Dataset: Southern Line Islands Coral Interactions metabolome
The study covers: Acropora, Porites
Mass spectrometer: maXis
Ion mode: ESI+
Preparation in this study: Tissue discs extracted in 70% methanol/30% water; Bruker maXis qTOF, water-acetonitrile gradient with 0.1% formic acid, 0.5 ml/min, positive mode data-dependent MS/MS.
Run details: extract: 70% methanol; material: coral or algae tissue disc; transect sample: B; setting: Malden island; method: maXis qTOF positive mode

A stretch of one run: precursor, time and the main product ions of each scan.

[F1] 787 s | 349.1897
Ion m/z, Relative
97.096, 251
128.976, 300
148.993, 251
155.002, 230
156.159, 35
169.006, 307
170.019, 210
180.123, 175
188.005, 238
207.095, 217
235.090, 259
237.090, 230
240.035, 280
291.305, 105
294.192, 245
295.330, 224
303.260, 238
347.158, 119
347.224, 272
349.187, 999

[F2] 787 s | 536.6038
Ion m/z, Relative
105.071, 292
111.115, 306
135.050, 347
138.136, 340
158.966, 571
181.163, 428
197.113, 299
226.954, 999
228.225, 306
254.278, 313
256.259, 408
257.266, 890
261.066, 326
270.276, 292
270.329, 326
282.318, 299
284.295, 985
320.211, 353
332.196, 313
351.234, 292
363.796, 394
403.321, 306
477.241, 326
503.320, 299
506.316, 313
508.534, 306
533.401, 455
533.875, 313

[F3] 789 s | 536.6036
Ion m/z, Relative
104.994, 381
119.005, 415
136.176, 381
137.095, 381
158.963, 390
162.944, 457
163.076, 415
207.118, 449
220.945, 500
223.104, 415
226.949, 999
256.263, 534
257.266, 381
282.316, 762
284.294, 559
297.184, 407
333.278, 381
343.150, 398
367.214, 500
378.211, 415
426.831, 415
477.289, 398
493.531, 407
495.263, 390
508.547, 610
533.991, 457
534.354, 872
534.590, 678

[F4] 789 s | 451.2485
Ion m/z, Relative
112.891, 294
123.047, 338
124.940, 264
135.008, 404
144.930, 242
163.104, 272
178.984, 595
180.992, 242
183.116, 353
195.095, 257
217.156, 286
226.954, 411
236.138, 264
246.117, 286
252.769, 286
300.018, 316
362.204, 316
365.222, 316
371.160, 448
385.188, 411
385.278, 338
391.207, 264
446.179, 264
448.300, 999
449.226, 272
449.242, 316
449.277, 632
449.342, 309

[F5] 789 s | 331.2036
Ion m/z, Relative
195.020, 695
215.149, 717
228.857, 999
240.263, 673
268.255, 934
272.201, 760
305.967, 478
317.142, 717
324.227, 695

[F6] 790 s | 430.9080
Ion m/z, Relative
50.937, 42
66.040, 41
90.980, 54
125.006, 55
158.964, 999
159.965, 50
171.035, 45
193.090, 47
203.113, 51
226.950, 316
228.953, 79
229.192, 48
231.021, 48
235.096, 57
247.164, 43
261.147, 43
263.164, 44
295.105, 49
311.287, 120
347.210, 51
356.334, 41
363.212, 41
365.108, 45
372.151, 40
372.354, 43
373.246, 48
388.287, 53

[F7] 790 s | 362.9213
Ion m/z, Relative
90.979, 266
104.990, 71
119.860, 74
121.105, 61
133.098, 74
158.965, 999
158.990, 150
159.965, 103
162.942, 108
172.094, 142
195.067, 108
203.063, 116
205.035, 113
209.111, 69
225.112, 103
226.951, 411
233.080, 97
235.120, 87
239.841, 105
273.736, 108
281.186, 87
296.796, 132
305.170, 84
360.218, 105
361.171, 74
361.203, 142
361.244, 84
361.284, 119

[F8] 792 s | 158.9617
Ion m/z, Relative
128.940, 393
143.072, 988
144.080, 531
145.075, 446
146.087, 999
146.102, 478
156.079, 414

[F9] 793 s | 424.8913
Ion m/z, Relative
90.983, 348
98.984, 375
117.061, 315
122.112, 250
123.051, 250
140.139, 250
141.045, 237
144.927, 270
155.007, 243
158.964, 302
178.165, 256
195.064, 250
220.934, 999
221.116, 263
237.114, 283
265.131, 243
268.995, 237
288.913, 434
295.200, 270
326.856, 270
335.225, 230
337.038, 302
351.171, 276
357.255, 283
359.025, 237
375.147, 250
422.217, 263
423.309, 237

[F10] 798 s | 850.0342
Ion m/z, Relative
125.976, 110
157.080, 132
221.933, 155
226.949, 98
252.091, 110
254.715, 73
255.112, 82
276.717, 93
288.921, 135
407.328, 149
413.263, 76
481.279, 82
511.393, 124
615.748, 87
624.994, 110
647.251, 129
648.913, 127
685.745, 96
711.161, 107
732.718, 104
744.602, 82
808.005, 999
809.001, 127
809.019, 186
844.930, 82
847.432, 93
848.481, 101
850.034, 191

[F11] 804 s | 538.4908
Ion m/z, Relative
70.002, 410
150.969, 302
207.103, 302
251.091, 323
251.132, 338
266.055, 316
298.224, 309
349.003, 446
366.862, 331
369.800, 345
395.482, 985
398.761, 331
406.822, 323
418.226, 316
433.478, 568
442.483, 388
451.477, 999
451.505, 309
455.505, 331
455.836, 359
457.930, 309
464.382, 352
480.497, 316
486.916, 359
498.477, 481
498.593, 374
504.919, 402
507.490, 352

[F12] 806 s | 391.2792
Ion m/z, Relative
111.096, 223
149.024, 999
159.085, 167
167.029, 198
196.909, 193
196.973, 249
204.067, 228
208.026, 188
209.073, 183
214.915, 172
217.150, 274
245.879, 172
252.196, 183
256.872, 223
264.269, 223
269.883, 249
306.879, 177
307.126, 203
307.193, 208
312.187, 188
313.191, 177
324.872, 274
325.256, 208
346.798, 167
372.353, 198
384.823, 177
389.253, 269
389.295, 193

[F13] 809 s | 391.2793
Ion m/z, Relative
121.028, 189
124.966, 184
149.025, 999
149.050, 209
150.027, 273
167.137, 189
171.032, 244
181.026, 204
186.999, 244
223.919, 303
244.885, 268
260.950, 234
279.156, 194
305.360, 253
309.359, 229
310.144, 204
321.869, 209
323.879, 273
338.347, 189
345.816, 194
346.242, 273
347.173, 204
348.342, 278
355.860, 259
361.298, 189
363.022, 234
365.845, 229
373.722, 204

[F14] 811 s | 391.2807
Ion m/z, Relative
109.104, 248
130.998, 248
149.023, 999
150.028, 510
159.980, 269
160.885, 310
181.021, 248
200.105, 400
227.060, 324
233.855, 255
236.878, 379
240.164, 317
253.855, 310
255.064, 289
256.873, 234
257.882, 296
267.166, 282
283.852, 248
297.039, 303
307.245, 269
309.993, 358
326.230, 248
329.173, 289
350.872, 276
353.180, 282
355.912, 303
369.865, 255
389.243, 455

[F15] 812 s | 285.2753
Ion m/z, Relative
112.084, 350
114.956, 233
123.969, 142
126.068, 275
135.117, 383
149.005, 425
153.901, 125
154.982, 316
176.881, 458
179.040, 366
185.098, 200
187.227, 258
189.026, 308
192.112, 283
194.098, 391
195.106, 183
197.815, 183
198.128, 341
198.930, 999
210.988, 241
211.153, 67
214.148, 300
226.841, 250
235.935, 191
245.886, 250
252.949, 258
256.876, 391
268.173, 375

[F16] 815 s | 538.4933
Ion m/z, Relative
93.013, 224
124.086, 193
136.078, 198
296.874, 219
305.134, 219
311.966, 245
334.911, 224
339.971, 281
353.966, 234
368.411, 213
369.065, 172
386.466, 265
388.910, 213
395.483, 999
404.491, 286
424.471, 245
429.799, 255
431.861, 198
433.977, 187
438.759, 208
442.479, 562
451.493, 468
451.981, 177
454.948, 177
471.185, 203
498.490, 219
507.498, 270
535.310, 193

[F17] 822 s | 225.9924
Ion m/z, Relative
97.975, 470
98.963, 359
100.932, 606
101.948, 282
102.948, 316
116.936, 452
116.969, 316
117.950, 376
118.922, 273
120.948, 290
121.965, 282
122.947, 478
122.970, 282
124.002, 359
129.051, 162
139.962, 444
140.962, 265
145.047, 299
145.925, 265
149.131, 427
156.974, 999
166.957, 478
167.925, 393
169.891, 359
174.983, 768
177.024, 196
179.893, 265
184.971, 248

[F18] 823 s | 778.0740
Ion m/z, Relative
156.149, 200
295.101, 280
311.147, 290
337.122, 400
515.046, 340
517.035, 310
520.948, 380
533.148, 310
537.168, 430
578.224, 280
641.713, 440
644.899, 310
670.888, 250
672.745, 350
676.654, 260
683.334, 200
691.349, 300
693.984, 999
695.006, 869
695.043, 180
695.122, 310
695.988, 280
697.706, 330
697.853, 240
702.625, 310
726.154, 190
733.930, 370
736.044, 559

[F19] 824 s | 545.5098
Ion m/z, Relative
200.999, 182
342.180, 174
377.343, 174
404.485, 186
424.471, 222
442.480, 222
442.985, 530
451.495, 368
451.990, 202
454.324, 198
469.484, 186
480.480, 214
480.975, 247
481.017, 174
481.489, 174
489.988, 214
498.488, 514
498.998, 999
499.121, 226
499.481, 178
499.998, 194
500.488, 174
507.494, 510
507.543, 214
507.999, 477
511.506, 230
514.183, 198
522.785, 226

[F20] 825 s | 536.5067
Ion m/z, Relative
46.038, 303
221.963, 274
324.976, 280
350.302, 345
377.997, 268
408.019, 250
415.483, 238
416.980, 262
417.904, 399
424.998, 274
425.490, 268
433.492, 999
443.842, 250
445.001, 291
446.497, 262
452.502, 262
452.832, 315
454.995, 291
457.810, 244
460.149, 321
466.126, 256
472.824, 244
480.508, 268
489.500, 274
491.176, 268
508.496, 280
511.024, 500
521.189, 268

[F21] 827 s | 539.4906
Ion m/z, Relative
150.970, 471
168.977, 169
169.054, 173
172.961, 195
255.962, 251
283.969, 182
299.056, 177
311.154, 173
312.958, 169
321.965, 212
338.849, 203
376.965, 195
377.467, 208
377.978, 169
386.475, 290
394.868, 169
395.482, 999
395.893, 186
403.373, 208
404.069, 199
404.488, 394
415.816, 225
424.482, 229
442.314, 190
442.483, 251
451.505, 432
499.985, 195
516.013, 212

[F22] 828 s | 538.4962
Ion m/z, Relative
168.984, 256
177.989, 241
265.944, 213
356.784, 175
364.859, 166
368.848, 246
371.942, 170
385.475, 199
395.479, 999
395.979, 189
404.493, 208
406.987, 218
424.480, 431
427.990, 194
432.475, 194
433.478, 374
433.940, 180
441.486, 213
442.483, 232
443.466, 241
445.963, 199
451.483, 719
451.508, 346
473.950, 218
480.480, 204
489.479, 294
498.472, 241
507.496, 445

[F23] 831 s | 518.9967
Ion m/z, Relative
155.098, 290
292.089, 223
306.666, 301
331.097, 285
343.149, 251
377.220, 212
381.130, 268
410.830, 329
424.483, 357
426.776, 223
441.243, 223
442.485, 999
442.980, 251
451.491, 553
451.541, 223
451.990, 268
475.863, 218
480.983, 234
489.532, 279
496.852, 212
498.492, 670
498.708, 262
499.001, 234
499.953, 307
507.500, 530
507.995, 508
510.003, 268
516.495, 240

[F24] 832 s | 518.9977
Ion m/z, Relative
382.130, 421
386.472, 841
392.451, 442
395.488, 431
397.784, 473
409.250, 494
409.851, 515
410.778, 410
425.478, 589
432.474, 400
432.855, 452
433.476, 473
434.874, 473
442.486, 400
451.490, 936
463.303, 641
476.953, 452
479.155, 442
480.415, 463
480.472, 894
488.476, 410
489.519, 421
493.247, 442
498.497, 747
498.975, 494
507.493, 999
507.996, 579
509.972, 494

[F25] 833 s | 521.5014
Ion m/z, Relative
329.827, 229
381.994, 324
386.660, 292
387.017, 292
395.479, 404
396.991, 308
421.832, 213
433.470, 250
442.482, 887
442.975, 218
443.986, 266
451.499, 494
451.995, 287
452.497, 276
454.872, 271
458.168, 207
460.484, 207
460.820, 213
461.001, 218
480.478, 457
483.356, 276
498.100, 255
498.494, 718
498.779, 276
498.992, 468
507.494, 999
508.009, 420
516.999, 266

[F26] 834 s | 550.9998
Ion m/z, Relative
115.960, 490
133.969, 322
161.094, 288
275.256, 288
336.786, 295
451.500, 362
467.180, 335
472.824, 409
473.972, 329
474.821, 295
474.973, 309
475.138, 302
476.801, 322
481.493, 309
498.495, 530
507.508, 295
508.975, 295
511.470, 349
511.983, 329
516.497, 369
525.291, 342
526.985, 436
527.493, 402
527.988, 778
528.987, 999
532.005, 429
536.998, 295
537.482, 329

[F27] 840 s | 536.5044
Ion m/z, Relative
134.992, 221
135.992, 271
152.999, 999
154.994, 293
171.009, 557
201.126, 293
221.957, 307
224.873, 228
228.953, 214
294.267, 257
296.206, 321
339.084, 214
340.133, 285
341.948, 293
347.866, 250
362.336, 285
366.336, 371
380.812, 221
386.891, 264
394.808, 378
395.473, 300
395.940, 264
418.796, 357
422.842, 214
433.932, 243
501.111, 293
510.881, 243
525.953, 221

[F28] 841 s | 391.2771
Ion m/z, Relative
149.023, 999
150.019, 274
159.110, 77
166.081, 252
168.036, 269
200.866, 252
236.881, 181
250.911, 137
256.067, 198
260.048, 192
282.914, 209
293.182, 225
294.920, 258
295.802, 148
307.249, 203
307.838, 176
317.386, 291
317.811, 148
326.258, 280
331.112, 148
338.955, 176
354.892, 170
355.143, 115
361.075, 60
361.196, 154
385.761, 115
389.244, 137
